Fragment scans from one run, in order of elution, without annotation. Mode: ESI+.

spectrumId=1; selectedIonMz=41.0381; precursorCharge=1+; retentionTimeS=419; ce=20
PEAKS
(40.862 100%); (41.329 100%)
$$$$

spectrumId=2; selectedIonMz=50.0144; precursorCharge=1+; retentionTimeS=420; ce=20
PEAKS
(46.474 1%); (50.014 100%)
$$$$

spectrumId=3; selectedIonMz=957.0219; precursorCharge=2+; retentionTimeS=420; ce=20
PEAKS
(130.044 11%); (232.087 8%); (265.115 10%); (364.112 10%); (430.025 12%); (598.829 15%);
(677.390 9%); (685.258 8%); (934.516 9%); (957.025 100%)
$$$$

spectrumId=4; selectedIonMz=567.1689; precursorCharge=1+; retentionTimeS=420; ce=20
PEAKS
(125.095 8%); (160.056 8%); (214.050 10%); (265.115 25%); (287.098 9%); (303.070 100%);
(304.074 29%); (304.143 8%); (462.165 8%); (567.171 15%)
$$$$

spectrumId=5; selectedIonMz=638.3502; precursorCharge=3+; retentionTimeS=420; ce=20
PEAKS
(117.064 30%); (232.093 19%); (421.260 49%); (460.132 18%); (464.249 78%); (638.345 22%);
(640.277 100%); (734.904 20%); (735.405 26%); (791.444 23%)
$$$$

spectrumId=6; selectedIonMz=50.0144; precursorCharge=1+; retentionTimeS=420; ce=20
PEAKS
(41.001 2%); (43.989 2%); (50.014 100%)
$$$$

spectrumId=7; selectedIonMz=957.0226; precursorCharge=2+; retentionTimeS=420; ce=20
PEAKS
(126.055 10%); (247.107 12%); (265.114 11%); (416.247 13%); (535.169 13%); (553.181 12%);
(556.065 11%); (560.186 11%); (677.893 12%); (957.023 100%)
$$$$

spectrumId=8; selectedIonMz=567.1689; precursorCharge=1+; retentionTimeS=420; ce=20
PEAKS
(132.101 6%); (202.045 6%); (211.094 6%); (259.068 6%); (265.115 8%); (287.095 6%);
(303.070 100%); (304.072 16%); (551.191 6%); (567.164 9%)
$$$$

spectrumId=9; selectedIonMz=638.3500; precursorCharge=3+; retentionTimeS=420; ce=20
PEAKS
(187.105 15%); (374.122 15%); (420.261 21%); (464.247 57%); (515.264 24%); (543.316 16%);
(640.276 100%); (641.282 44%); (735.402 29%); (791.446 22%)
$$$$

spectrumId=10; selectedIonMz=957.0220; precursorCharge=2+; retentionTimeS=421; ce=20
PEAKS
(265.113 33%); (266.107 14%); (285.151 14%); (303.096 14%); (326.174 14%); (357.164 16%);
(677.391 18%); (957.023 100%); (1033.328 23%); (1183.538 16%)
$$$$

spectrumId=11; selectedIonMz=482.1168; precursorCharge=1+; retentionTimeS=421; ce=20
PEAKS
(41.044 66%); (100.073 67%); (149.131 67%); (152.068 71%); (158.070 100%); (218.205 78%);
(219.111 79%); (259.071 87%); (304.052 68%); (305.154 90%)
$$$$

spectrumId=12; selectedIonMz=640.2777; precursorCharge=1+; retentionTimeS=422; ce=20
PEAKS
(136.072 7%); (171.072 9%); (420.260 18%); (421.258 10%); (460.133 10%); (464.248 33%);
(465.249 25%); (466.267 7%); (638.351 12%); (640.277 100%)
$$$$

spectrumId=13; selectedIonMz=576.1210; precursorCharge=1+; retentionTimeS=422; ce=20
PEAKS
(105.030 20%); (131.047 14%); (163.072 15%); (174.019 100%); (180.062 19%); (218.010 51%);
(223.094 72%); (397.065 75%); (398.067 15%); (415.074 34%)
$$$$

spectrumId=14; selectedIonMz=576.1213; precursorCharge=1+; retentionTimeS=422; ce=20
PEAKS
(105.031 15%); (131.047 25%); (163.073 26%); (174.020 77%); (180.065 14%); (218.010 39%);
(223.094 58%); (397.065 100%); (398.067 18%); (415.077 20%)
$$$$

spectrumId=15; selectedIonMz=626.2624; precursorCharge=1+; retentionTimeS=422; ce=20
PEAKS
(287.097 38%); (326.208 9%); (362.070 6%); (388.232 8%); (406.243 16%); (407.247 6%);
(450.233 51%); (451.235 9%); (452.241 7%); (626.261 100%)
$$$$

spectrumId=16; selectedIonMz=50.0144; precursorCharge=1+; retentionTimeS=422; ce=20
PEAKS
(43.988 2%); (50.014 100%)
$$$$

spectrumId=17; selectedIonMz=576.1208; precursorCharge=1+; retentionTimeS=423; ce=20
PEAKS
(105.032 17%); (131.047 20%); (163.074 22%); (174.020 100%); (180.063 42%); (218.009 62%);
(223.094 75%); (236.020 15%); (397.065 88%); (415.075 34%)
$$$$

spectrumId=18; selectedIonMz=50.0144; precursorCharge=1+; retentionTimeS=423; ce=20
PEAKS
(41.001 2%); (43.990 2%); (44.997 1%); (50.014 100%)
$$$$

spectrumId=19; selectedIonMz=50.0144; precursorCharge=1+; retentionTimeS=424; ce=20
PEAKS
(41.002 1%); (43.990 1%); (45.005 1%); (50.014 100%)
$$$$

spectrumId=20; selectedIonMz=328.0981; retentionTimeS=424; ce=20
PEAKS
(43.017 37%); (44.049 31%); (45.033 33%); (55.053 13%); (57.033 20%); (60.080 24%);
(85.027 27%); (141.100 16%); (152.069 100%); (154.084 56%)
$$$$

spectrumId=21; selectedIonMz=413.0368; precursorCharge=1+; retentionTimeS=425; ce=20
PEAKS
(44.049 46%); (45.033 100%); (53.038 55%); (105.032 64%); (106.065 44%); (146.086 47%);
(158.974 77%); (238.142 46%); (325.043 45%); (325.057 92%)
$$$$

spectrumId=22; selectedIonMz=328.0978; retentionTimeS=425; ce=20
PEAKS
(43.017 42%); (44.049 24%); (45.032 16%); (57.033 31%); (60.080 17%); (73.027 15%);
(110.059 19%); (152.069 100%); (154.084 47%); (167.106 16%)
$$$$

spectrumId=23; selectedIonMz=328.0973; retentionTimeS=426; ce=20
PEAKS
(43.017 37%); (44.049 37%); (45.033 39%); (57.033 42%); (60.080 25%); (85.027 34%);
(110.057 29%); (141.100 29%); (152.068 100%); (154.084 28%)
$$$$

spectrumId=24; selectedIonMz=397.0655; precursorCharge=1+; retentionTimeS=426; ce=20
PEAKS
(43.017 75%); (44.020 49%); (45.033 100%); (53.038 51%); (89.059 62%); (105.032 97%);
(180.062 50%); (219.106 42%); (220.095 66%); (223.055 99%)
$$$$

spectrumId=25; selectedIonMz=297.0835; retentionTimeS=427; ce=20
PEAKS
(43.018 100%); (55.053 41%); (67.054 40%); (72.081 22%); (122.059 27%); (146.094 36%);
(148.109 54%); (175.121 83%); (279.133 27%); (297.084 38%)
$$$$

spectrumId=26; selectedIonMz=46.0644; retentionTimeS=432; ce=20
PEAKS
(43.717 100%)
$$$$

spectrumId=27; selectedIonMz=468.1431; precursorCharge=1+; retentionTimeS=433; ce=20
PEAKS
(86.057 9%); (143.045 13%); (161.054 15%); (177.050 13%); (188.044 11%); (203.068 100%);
(204.070 21%); (221.076 9%); (291.117 9%); (292.151 12%)
$$$$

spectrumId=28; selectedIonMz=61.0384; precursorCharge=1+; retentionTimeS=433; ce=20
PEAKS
(46.085 20%); (51.411 20%); (52.172 20%); (53.998 100%)
$$$$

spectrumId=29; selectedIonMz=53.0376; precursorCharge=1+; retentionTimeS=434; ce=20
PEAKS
(40.529 100%)
$$$$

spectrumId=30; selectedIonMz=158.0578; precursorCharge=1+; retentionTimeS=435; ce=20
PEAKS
(43.017 100%); (45.974 16%); (51.022 47%); (71.077 16%); (77.035 69%); (133.915 16%);
(155.059 91%)
$$$$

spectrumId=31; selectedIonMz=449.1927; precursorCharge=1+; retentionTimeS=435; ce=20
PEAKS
(44.049 5%); (57.034 5%); (79.055 4%); (125.093 6%); (273.164 100%); (274.067 5%);
(274.104 5%); (274.166 15%); (275.172 5%); (449.193 42%)
$$$$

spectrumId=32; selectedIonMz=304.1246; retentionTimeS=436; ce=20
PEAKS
(60.080 3%); (85.028 3%); (129.064 3%); (130.048 13%); (130.063 100%); (131.067 9%);
(147.075 8%); (158.058 6%); (213.099 3%); (241.093 3%)
$$$$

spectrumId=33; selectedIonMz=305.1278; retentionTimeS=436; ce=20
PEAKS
(55.053 3%); (56.049 4%); (84.044 10%); (85.027 7%); (129.064 3%); (130.063 100%);
(131.066 13%); (147.074 9%); (158.058 5%); (175.085 3%)
$$$$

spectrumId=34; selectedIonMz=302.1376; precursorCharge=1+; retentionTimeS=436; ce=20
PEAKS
(55.054 4%); (60.080 5%); (84.043 4%); (85.027 5%); (103.052 4%); (130.048 13%);
(130.063 100%); (147.075 7%); (158.058 4%); (241.094 3%)
$$$$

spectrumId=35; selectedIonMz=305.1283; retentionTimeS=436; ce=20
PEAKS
(55.053 7%); (56.049 7%); (60.080 8%); (84.043 8%); (85.027 17%); (129.064 6%);
(130.063 100%); (131.066 17%); (147.074 13%); (158.058 8%)
$$$$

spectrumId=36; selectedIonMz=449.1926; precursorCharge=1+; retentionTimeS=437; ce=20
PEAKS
(61.037 3%); (153.073 3%); (167.993 3%); (273.071 3%); (273.164 100%); (274.166 6%);
(275.087 4%); (286.198 4%); (319.129 3%); (449.193 32%)
$$$$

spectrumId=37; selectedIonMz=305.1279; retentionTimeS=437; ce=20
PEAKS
(55.053 13%); (60.080 17%); (84.043 15%); (85.027 36%); (130.048 14%); (130.063 100%);
(131.066 13%); (147.074 13%); (158.057 7%); (175.084 6%)
$$$$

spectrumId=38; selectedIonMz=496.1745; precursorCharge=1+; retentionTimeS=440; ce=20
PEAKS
(115.055 10%); (133.062 12%); (137.059 16%); (143.047 13%); (160.051 11%); (175.071 14%);
(203.068 100%); (204.072 26%); (283.129 12%); (496.168 11%)
$$$$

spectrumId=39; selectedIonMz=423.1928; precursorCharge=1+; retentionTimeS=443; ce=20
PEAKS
(61.039 53%); (81.032 57%); (84.081 45%); (123.079 46%); (159.026 60%); (248.088 46%);
(249.144 62%); (254.152 100%); (318.146 53%); (341.188 55%)
$$$$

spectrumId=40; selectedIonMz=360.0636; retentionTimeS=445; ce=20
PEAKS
(43.017 19%); (44.049 100%); (61.038 23%); (86.096 18%); (141.100 26%); (169.096 35%);
(181.099 21%); (199.019 19%); (201.122 94%); (360.066 22%)
$$$$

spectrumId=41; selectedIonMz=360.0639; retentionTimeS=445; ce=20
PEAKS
(44.049 98%); (86.095 51%); (141.102 50%); (157.121 33%); (183.101 42%); (184.035 61%);
(184.129 31%); (197.089 43%); (201.121 100%); (301.116 48%)
$$$$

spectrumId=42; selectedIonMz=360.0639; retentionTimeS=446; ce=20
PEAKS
(44.049 100%); (55.054 37%); (86.095 27%); (141.101 64%); (169.096 70%); (184.034 74%);
(197.066 32%); (199.083 32%); (201.120 72%); (301.113 71%)
$$$$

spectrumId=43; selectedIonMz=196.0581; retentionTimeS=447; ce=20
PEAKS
(42.033 64%); (45.034 45%); (55.059 24%); (65.037 65%); (91.054 23%); (93.031 28%);
(121.026 100%); (122.032 31%); (131.046 38%); (138.072 24%)
$$$$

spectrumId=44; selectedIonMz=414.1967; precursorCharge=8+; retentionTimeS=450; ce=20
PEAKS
(45.033 69%); (61.038 44%); (120.080 100%); (166.082 73%); (174.052 47%); (176.103 66%);
(221.125 86%); (237.072 42%); (237.109 56%); (249.119 53%)
$$$$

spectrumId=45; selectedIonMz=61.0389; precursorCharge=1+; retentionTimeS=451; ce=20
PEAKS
(41.388 100%); (48.246 100%); (54.013 100%)
$$$$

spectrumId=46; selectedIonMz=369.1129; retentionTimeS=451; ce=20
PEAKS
(45.034 8%); (89.039 6%); (117.031 30%); (145.027 31%); (149.058 22%); (177.052 100%);
(178.055 10%); (195.062 13%); (199.018 6%); (217.029 5%)
$$$$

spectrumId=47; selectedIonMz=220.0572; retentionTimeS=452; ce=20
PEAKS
(43.017 30%); (43.053 28%); (55.053 25%); (57.031 50%); (118.062 45%); (144.043 59%);
(145.028 23%); (174.053 100%); (192.063 59%); (220.056 26%)
$$$$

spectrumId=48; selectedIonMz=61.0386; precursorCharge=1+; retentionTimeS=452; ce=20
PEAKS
(44.525 100%); (44.855 100%)
$$$$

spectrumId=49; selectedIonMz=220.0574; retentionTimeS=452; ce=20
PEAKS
(41.041 66%); (55.017 64%); (55.053 86%); (91.053 92%); (117.055 100%); (146.057 66%);
(147.081 58%); (174.051 92%); (192.062 72%); (193.066 86%)
$$$$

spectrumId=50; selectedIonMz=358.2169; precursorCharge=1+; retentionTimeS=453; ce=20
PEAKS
(44.049 27%); (46.065 19%); (60.080 22%); (71.047 25%); (85.026 18%); (164.069 18%);
(183.101 19%); (201.120 18%); (253.137 22%); (358.220 100%)
$$$$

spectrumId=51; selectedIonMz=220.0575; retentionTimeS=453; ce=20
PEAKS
(43.018 51%); (45.032 39%); (51.023 68%); (116.048 46%); (117.055 42%); (155.061 32%);
(159.115 51%); (174.053 100%); (192.063 33%); (220.058 47%)
$$$$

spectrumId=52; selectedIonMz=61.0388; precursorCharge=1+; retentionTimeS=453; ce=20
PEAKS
(43.983 100%)
$$$$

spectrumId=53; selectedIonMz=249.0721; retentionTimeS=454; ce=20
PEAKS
(43.017 42%); (55.017 45%); (115.053 55%); (127.050 28%); (128.060 37%); (145.063 59%);
(157.061 25%); (173.057 100%); (185.056 74%); (186.060 33%)
$$$$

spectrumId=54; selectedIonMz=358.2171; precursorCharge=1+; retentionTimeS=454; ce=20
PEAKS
(43.017 23%); (46.064 20%); (94.072 19%); (105.069 28%); (151.109 19%); (153.009 21%);
(174.102 17%); (181.085 17%); (253.139 18%); (358.217 100%)
$$$$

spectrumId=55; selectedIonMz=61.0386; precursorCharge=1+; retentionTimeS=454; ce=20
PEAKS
(40.202 16%); (44.012 100%); (45.336 16%)
$$$$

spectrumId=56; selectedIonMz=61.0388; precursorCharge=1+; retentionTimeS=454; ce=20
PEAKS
(40.370 18%); (43.041 100%); (53.001 100%); (58.321 18%)
$$$$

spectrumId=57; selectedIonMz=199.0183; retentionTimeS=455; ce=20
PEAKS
(41.038 93%); (43.055 100%); (44.048 77%); (54.945 59%); (60.042 25%); (69.069 52%);
(80.046 81%); (105.030 29%); (125.003 76%); (180.138 48%)
$$$$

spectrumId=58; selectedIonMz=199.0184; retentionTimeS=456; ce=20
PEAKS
(41.038 67%); (44.249 15%); (56.050 100%); (59.661 15%); (63.496 15%); (66.411 15%);
(76.087 15%); (80.035 15%); (141.067 62%); (163.110 78%)
$$$$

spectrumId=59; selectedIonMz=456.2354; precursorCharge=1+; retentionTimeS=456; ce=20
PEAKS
(44.048 49%); (79.053 49%); (88.039 50%); (125.068 60%); (130.049 46%); (279.129 55%);
(315.171 46%); (319.216 46%); (349.183 46%); (456.233 100%)
$$$$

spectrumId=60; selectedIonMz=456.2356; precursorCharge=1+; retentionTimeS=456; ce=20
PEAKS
(55.052 59%); (59.046 60%); (99.007 49%); (119.083 82%); (132.090 48%); (172.095 56%);
(189.088 53%); (299.199 74%); (438.228 55%); (456.234 100%)
$$$$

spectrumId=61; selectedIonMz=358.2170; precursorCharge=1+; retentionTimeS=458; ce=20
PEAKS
(43.018 43%); (55.018 68%); (60.079 71%); (95.084 55%); (162.053 48%); (165.088 42%);
(179.108 44%); (183.099 54%); (192.103 48%); (358.219 100%)
$$$$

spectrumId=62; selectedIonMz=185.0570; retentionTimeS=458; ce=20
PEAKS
(50.015 42%); (53.038 40%); (81.070 42%); (103.053 48%); (109.063 40%); (127.052 42%);
(128.060 100%); (129.068 85%); (139.054 38%); (157.060 77%)
$$$$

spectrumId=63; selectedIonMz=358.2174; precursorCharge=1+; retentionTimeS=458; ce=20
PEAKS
(43.017 19%); (71.047 18%); (133.101 12%); (144.098 24%); (164.035 11%); (179.105 12%);
(181.080 15%); (183.062 12%); (183.101 19%); (358.218 100%)
$$$$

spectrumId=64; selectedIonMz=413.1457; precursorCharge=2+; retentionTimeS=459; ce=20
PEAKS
(210.094 60%); (210.596 59%); (224.093 59%); (231.602 100%); (237.072 82%); (239.114 76%);
(274.117 52%); (274.617 44%); (283.121 48%); (583.247 54%)
$$$$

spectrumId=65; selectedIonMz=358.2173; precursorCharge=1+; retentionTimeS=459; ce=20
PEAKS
(55.018 51%); (60.080 59%); (61.038 40%); (85.026 66%); (93.067 35%); (109.102 35%);
(118.065 35%); (125.020 35%); (183.099 54%); (358.215 100%)
$$$$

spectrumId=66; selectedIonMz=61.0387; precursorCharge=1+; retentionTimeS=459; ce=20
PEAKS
(41.828 15%); (41.850 15%); (42.340 15%); (44.016 100%); (45.309 15%)
$$$$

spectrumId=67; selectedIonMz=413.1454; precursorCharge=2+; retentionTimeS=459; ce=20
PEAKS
(210.093 100%); (224.593 34%); (237.071 48%); (239.118 42%); (239.136 41%); (274.117 73%);
(274.618 34%); (283.120 48%); (583.245 40%); (584.249 33%)
$$$$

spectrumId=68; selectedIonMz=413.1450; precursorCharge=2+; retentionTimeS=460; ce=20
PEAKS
(122.025 62%); (210.096 80%); (224.092 52%); (231.602 46%); (239.114 62%); (260.620 64%);
(274.115 100%); (274.619 38%); (494.190 41%); (583.249 60%)
$$$$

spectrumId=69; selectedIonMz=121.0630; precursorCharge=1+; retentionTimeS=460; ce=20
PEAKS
(51.021 100%); (53.037 54%); (95.051 35%); (112.083 7%); (121.064 37%)
$$$$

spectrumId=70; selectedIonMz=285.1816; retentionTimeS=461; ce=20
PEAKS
(45.033 67%); (55.053 95%); (60.081 61%); (85.028 100%); (107.082 53%); (123.077 50%);
(128.061 44%); (155.082 56%); (227.125 48%); (240.172 43%)
$$$$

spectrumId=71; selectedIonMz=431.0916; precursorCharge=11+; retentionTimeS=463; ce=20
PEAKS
(121.063 11%); (183.089 8%); (196.067 8%); (228.062 9%); (235.166 11%); (255.061 100%);
(256.063 30%); (257.066 8%); (314.661 8%); (431.088 25%)
$$$$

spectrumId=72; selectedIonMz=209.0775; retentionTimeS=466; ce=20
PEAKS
(41.042 33%); (44.020 31%); (52.017 37%); (53.001 37%); (53.039 100%); (68.011 44%);
(70.064 28%); (124.112 30%); (152.061 29%); (165.052 31%)
$$$$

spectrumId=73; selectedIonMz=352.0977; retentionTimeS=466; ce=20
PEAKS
(43.017 23%); (45.032 11%); (55.018 11%); (130.063 100%); (131.068 8%); (135.041 17%);
(141.014 11%); (144.078 14%); (176.068 46%); (177.052 21%)
$$$$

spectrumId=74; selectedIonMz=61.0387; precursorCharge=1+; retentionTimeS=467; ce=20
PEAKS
(47.417 100%); (50.950 100%); (57.429 100%)
$$$$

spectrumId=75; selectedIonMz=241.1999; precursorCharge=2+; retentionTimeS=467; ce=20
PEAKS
(43.041 4%); (55.053 5%); (57.070 4%); (58.064 100%); (59.068 6%); (67.054 3%);
(81.069 3%); (123.115 4%); (130.051 3%); (140.146 3%)
$$$$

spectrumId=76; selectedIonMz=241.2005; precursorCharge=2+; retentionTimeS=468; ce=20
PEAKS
(41.038 7%); (42.033 4%); (43.054 3%); (55.053 9%); (57.069 2%); (58.064 100%);
(81.068 6%); (123.115 3%); (130.049 2%); (342.258 4%)
$$$$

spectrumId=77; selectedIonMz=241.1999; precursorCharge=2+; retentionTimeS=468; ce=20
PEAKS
(41.038 9%); (42.033 3%); (57.069 4%); (58.064 100%); (67.053 3%); (81.069 5%);
(84.043 4%); (123.115 5%); (342.262 3%); (343.259 2%)
$$$$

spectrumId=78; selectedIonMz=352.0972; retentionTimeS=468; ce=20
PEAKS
(43.017 18%); (55.053 19%); (61.011 16%); (130.063 100%); (172.074 30%); (176.069 63%);
(177.054 32%); (178.054 11%); (218.080 10%); (316.076 10%)
$$$$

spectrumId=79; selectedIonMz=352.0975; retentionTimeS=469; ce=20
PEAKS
(43.016 19%); (55.053 26%); (130.063 100%); (141.016 20%); (143.071 13%); (144.078 35%);
(172.073 22%); (176.068 64%); (177.052 39%); (218.079 11%)
$$$$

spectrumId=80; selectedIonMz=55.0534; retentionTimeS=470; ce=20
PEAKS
(42.011 100%)
$$$$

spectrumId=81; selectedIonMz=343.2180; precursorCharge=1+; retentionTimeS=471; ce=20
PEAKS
(41.038 29%); (55.018 28%); (56.050 37%); (60.080 54%); (61.038 50%); (123.043 37%);
(151.074 61%); (153.050 32%); (195.097 35%); (343.216 100%)
$$$$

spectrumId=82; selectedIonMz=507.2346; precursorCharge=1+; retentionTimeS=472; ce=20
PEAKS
(133.065 15%); (147.079 15%); (149.091 13%); (215.086 11%); (313.211 30%); (315.118 12%);
(331.205 100%); (332.206 34%); (491.220 38%); (507.235 83%)
$$$$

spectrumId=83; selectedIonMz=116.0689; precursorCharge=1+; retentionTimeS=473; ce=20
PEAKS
(45.024 16%); (49.979 16%); (63.021 75%); (64.026 100%)
$$$$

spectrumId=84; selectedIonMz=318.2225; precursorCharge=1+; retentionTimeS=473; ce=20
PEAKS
(42.033 21%); (43.017 30%); (45.033 26%); (54.040 21%); (60.080 25%); (61.039 21%);
(93.068 22%); (130.063 25%); (150.089 30%); (318.225 100%)
$$$$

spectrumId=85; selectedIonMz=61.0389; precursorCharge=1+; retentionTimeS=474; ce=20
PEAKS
(40.527 100%); (49.315 100%); (52.419 100%); (56.093 100%); (56.178 100%); (58.386 100%);
(58.492 100%)
$$$$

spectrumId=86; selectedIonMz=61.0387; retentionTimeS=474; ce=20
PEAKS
(40.944 13%); (44.012 100%)
$$$$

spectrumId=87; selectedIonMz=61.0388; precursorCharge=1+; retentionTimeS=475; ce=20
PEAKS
(41.267 100%); (43.350 100%); (44.900 100%); (45.064 100%); (48.819 100%)
$$$$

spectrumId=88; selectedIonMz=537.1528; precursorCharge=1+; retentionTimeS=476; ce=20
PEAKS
(157.062 5%); (158.066 4%); (159.078 7%); (160.051 4%); (175.073 18%); (187.072 15%);
(189.088 6%); (205.083 100%); (206.087 9%); (219.099 13%)
$$$$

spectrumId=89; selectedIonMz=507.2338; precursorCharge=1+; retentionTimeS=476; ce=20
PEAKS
(43.018 4%); (125.020 5%); (147.080 4%); (237.180 4%); (279.168 5%); (299.124 4%);
(331.205 100%); (332.209 18%); (491.219 22%); (507.233 76%)
$$$$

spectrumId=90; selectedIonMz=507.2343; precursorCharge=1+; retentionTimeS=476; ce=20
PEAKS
(43.018 4%); (147.079 4%); (219.170 4%); (255.152 4%); (331.204 100%); (332.100 3%);
(332.208 27%); (333.207 6%); (491.219 6%); (507.234 52%)
$$$$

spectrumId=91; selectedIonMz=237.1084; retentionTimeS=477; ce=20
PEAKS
(43.017 100%); (43.054 91%); (45.032 57%); (53.038 41%); (55.018 35%); (67.052 26%);
(69.069 24%); (79.054 29%); (83.049 21%); (133.100 20%)
$$$$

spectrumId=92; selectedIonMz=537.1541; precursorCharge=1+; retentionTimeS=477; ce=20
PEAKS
(141.068 8%); (157.062 11%); (159.078 11%); (160.050 9%); (175.072 24%); (187.073 10%);
(189.089 8%); (205.083 100%); (206.085 9%); (219.099 46%)
$$$$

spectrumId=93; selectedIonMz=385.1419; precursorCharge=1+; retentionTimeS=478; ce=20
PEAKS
(43.054 79%); (45.032 100%); (100.084 60%); (133.100 71%); (147.114 73%); (175.147 55%);
(209.077 57%); (209.111 95%); (209.127 91%); (211.130 95%)
$$$$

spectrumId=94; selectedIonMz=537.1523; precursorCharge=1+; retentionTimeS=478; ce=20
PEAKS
(157.063 17%); (159.078 10%); (175.073 23%); (176.077 8%); (187.074 9%); (189.090 8%);
(205.083 100%); (206.086 24%); (219.099 26%); (267.135 11%)
$$$$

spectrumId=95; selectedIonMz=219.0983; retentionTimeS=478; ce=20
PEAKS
(41.038 72%); (43.017 98%); (43.054 100%); (55.018 94%); (88.978 53%); (109.062 50%);
(115.052 84%); (141.069 69%); (174.052 53%); (190.092 67%)
$$$$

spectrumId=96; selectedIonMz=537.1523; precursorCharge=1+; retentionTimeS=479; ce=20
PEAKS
(129.068 6%); (141.068 7%); (157.063 8%); (169.062 5%); (175.073 16%); (187.072 10%);
(189.088 6%); (205.083 100%); (206.086 9%); (219.098 19%)
$$$$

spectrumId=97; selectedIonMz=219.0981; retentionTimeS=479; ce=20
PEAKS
(43.054 100%); (45.033 61%); (51.022 90%); (55.053 73%); (72.044 66%); (91.051 90%);
(115.053 80%); (127.053 99%); (174.068 56%); (189.089 54%)
$$$$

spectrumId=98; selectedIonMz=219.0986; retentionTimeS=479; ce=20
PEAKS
(41.039 61%); (43.017 42%); (43.054 62%); (56.964 44%); (57.069 66%); (67.054 64%);
(115.052 100%); (128.062 55%); (161.093 44%); (174.063 43%)
$$$$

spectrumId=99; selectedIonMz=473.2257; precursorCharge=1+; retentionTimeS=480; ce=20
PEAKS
(45.054 15%); (104.998 16%); (121.102 13%); (123.005 16%); (169.062 18%); (175.076 13%);
(242.134 15%); (264.123 16%); (297.161 15%); (473.225 100%)
$$$$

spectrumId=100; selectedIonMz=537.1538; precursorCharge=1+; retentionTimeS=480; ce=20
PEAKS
(129.069 9%); (141.016 10%); (143.047 9%); (157.061 10%); (175.073 25%); (187.073 14%);
(189.089 14%); (205.083 100%); (206.088 16%); (219.098 71%)
$$$$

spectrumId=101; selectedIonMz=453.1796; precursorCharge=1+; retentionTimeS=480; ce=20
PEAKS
(45.034 53%); (55.053 85%); (118.067 53%); (188.148 61%); (231.148 88%); (259.143 100%);
(260.167 55%); (276.117 66%); (277.101 66%); (277.149 58%)
$$$$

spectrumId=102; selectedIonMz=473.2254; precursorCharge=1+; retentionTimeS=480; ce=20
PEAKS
(42.033 28%); (58.066 30%); (109.026 42%); (122.024 32%); (124.022 30%); (144.099 28%);
(149.094 32%); (295.183 37%); (299.086 26%); (473.224 100%)
$$$$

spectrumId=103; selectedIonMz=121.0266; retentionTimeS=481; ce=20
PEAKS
(43.038 10%); (44.251 2%); (44.320 2%); (45.605 2%); (53.039 31%); (53.729 3%);
(65.038 100%); (66.041 18%); (103.053 9%); (104.798 2%)
$$$$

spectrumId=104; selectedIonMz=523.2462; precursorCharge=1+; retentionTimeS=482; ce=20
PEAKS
(45.033 23%); (104.999 19%); (137.059 38%); (159.117 19%); (222.139 20%); (253.073 19%);
(269.188 19%); (329.206 25%); (443.999 19%); (523.246 100%)
$$$$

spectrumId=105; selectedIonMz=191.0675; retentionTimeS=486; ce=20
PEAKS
(51.022 100%); (52.031 38%); (55.017 45%); (56.057 27%); (65.037 35%); (69.034 27%);
(128.062 57%); (131.046 36%); (165.292 33%); (191.068 33%)
$$$$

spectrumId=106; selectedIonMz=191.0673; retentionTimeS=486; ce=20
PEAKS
(44.048 42%); (45.033 52%); (51.022 69%); (91.054 34%); (120.063 29%); (148.050 52%);
(160.050 26%); (163.074 100%); (164.080 28%); (191.067 60%)
$$$$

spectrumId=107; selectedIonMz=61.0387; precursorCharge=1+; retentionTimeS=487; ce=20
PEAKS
(42.980 100%); (44.401 100%); (49.739 100%); (55.135 100%); (56.783 100%); (58.535 100%)
$$$$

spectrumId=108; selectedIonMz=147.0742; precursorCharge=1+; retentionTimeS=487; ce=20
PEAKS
(52.029 100%); (103.051 87%); (137.167 17%)
$$$$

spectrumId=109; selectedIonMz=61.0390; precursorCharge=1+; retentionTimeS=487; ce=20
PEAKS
(40.711 18%); (44.014 100%)
$$$$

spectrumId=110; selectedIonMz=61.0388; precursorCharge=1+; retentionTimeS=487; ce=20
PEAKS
(43.054 100%)
$$$$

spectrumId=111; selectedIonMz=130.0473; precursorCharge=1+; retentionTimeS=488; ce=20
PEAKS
(53.040 78%); (55.019 100%); (75.023 75%); (111.940 16%)
$$$$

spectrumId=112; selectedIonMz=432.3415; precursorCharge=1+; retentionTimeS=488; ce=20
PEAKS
(57.033 5%); (124.074 5%); (193.119 5%); (241.091 4%); (244.048 5%); (255.067 5%);
(257.079 5%); (257.122 8%); (259.139 5%); (432.341 100%)
$$$$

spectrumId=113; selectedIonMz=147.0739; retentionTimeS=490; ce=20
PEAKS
(42.034 84%); (44.620 13%); (48.777 13%); (51.022 100%); (63.023 51%); (65.037 59%);
(65.939 13%); (75.022 81%); (84.043 59%); (130.073 46%)
$$$$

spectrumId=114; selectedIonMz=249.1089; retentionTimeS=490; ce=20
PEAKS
(43.017 64%); (43.053 19%); (55.018 35%); (55.054 100%); (84.044 15%); (135.115 19%);
(141.067 18%); (153.053 27%); (161.094 16%); (189.052 22%)
$$$$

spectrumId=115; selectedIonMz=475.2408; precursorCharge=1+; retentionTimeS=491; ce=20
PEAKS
(44.049 17%); (59.072 15%); (130.049 46%); (135.079 14%); (143.085 15%); (153.055 14%);
(209.079 16%); (267.118 17%); (301.109 17%); (475.241 100%)
$$$$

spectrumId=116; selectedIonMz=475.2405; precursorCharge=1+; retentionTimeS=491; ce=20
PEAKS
(122.026 12%); (143.081 8%); (144.079 9%); (164.034 9%); (249.106 12%); (253.139 11%);
(301.104 11%); (301.114 11%); (443.145 8%); (475.240 100%)
$$$$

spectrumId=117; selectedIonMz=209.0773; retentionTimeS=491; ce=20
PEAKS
(43.054 83%); (55.017 72%); (67.053 78%); (118.072 98%); (131.080 74%); (139.073 78%);
(152.058 96%); (166.075 100%); (167.065 83%); (190.973 87%)
$$$$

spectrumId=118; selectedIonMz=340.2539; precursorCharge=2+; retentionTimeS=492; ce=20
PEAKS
(43.054 19%); (55.053 100%); (67.053 25%); (83.083 19%); (131.083 26%); (182.152 56%);
(210.147 40%); (227.172 31%); (326.273 28%); (343.302 46%)
$$$$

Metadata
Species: Homo sapiens
Mass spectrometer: Bruker TIMS tof MS
Extract: untreated raw urine
Material: urine
Run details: chromatography: Reversed phase; Bruker Intensity Solo 1.8 C18-2 (2.1 × 100 mm 1.8 μm 90 Å); sample source: Urine; factor: Metabolite peak Area
Dataset: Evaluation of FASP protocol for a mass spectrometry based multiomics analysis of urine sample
